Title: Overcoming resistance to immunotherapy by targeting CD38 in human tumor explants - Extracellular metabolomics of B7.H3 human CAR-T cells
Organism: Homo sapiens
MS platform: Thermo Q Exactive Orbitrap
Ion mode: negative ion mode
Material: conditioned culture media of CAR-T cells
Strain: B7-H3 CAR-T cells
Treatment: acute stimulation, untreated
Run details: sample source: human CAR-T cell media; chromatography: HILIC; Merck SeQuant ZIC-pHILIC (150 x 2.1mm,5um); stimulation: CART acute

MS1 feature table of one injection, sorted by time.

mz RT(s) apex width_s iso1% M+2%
139.998 434 8.6e5 7 - -
123.056 434 7.1e5 13 - -
186.077 434 6.2e5 13 - -
98.024 434 6.0e5 76 - -
330.063 434 6.0e5 11 - -
121.082 434 4.6e5 7 - -
118.050 434 3.8e5 8 - -
276.044 434 3.3e5 13 - -
171.041 434 3.3e5 11 - -
192.052 434 2.8e5 6 - -
114.019 434 2.6e5 34 - -
229.082 435 9.7e5 9 - -
165.991 435 5.8e5 11 - -
110.024 435 4.5e5 16 - -
178.054 435 3.8e5 6 - -
223.045 435 3.0e5 13 - -
301.067 435 2.9e5 7 - -
115.059 436 2.7e6 5 - -
159.066 436 2.1e6 8 - -
86.024 436 1.7e6 5 - -
304.067 436 9.3e5 13 - -
99.008 436 9.2e5 5 - -
289.056 436 7.9e5 13 - -
200.020 436 6.7e5 9 - -
339.104 436 6.1e5 7 - -
178.072 436 5.2e5 9 - -
239.019 436 4.3e5 9 - -
116.035 436 3.8e5 30 - -
114.051 436 3.6e5 5 - -
91.028 436 3.5e5 35 - -
427.133 436 3.0e5 11 - -
254.015 437 2.5e6 13 8 -
278.062 437 5.7e5 8 - -
173.056 437 5.3e5 13 - -
236.004 437 5.3e5 13 - -
243.109 437 4.2e5 16 - -
277.024 437 3.7e5 7 - -
241.035 437 3.3e5 20 - -
319.040 437 3.2e5 5 - -
214.021 438 2.4e6 8 - -
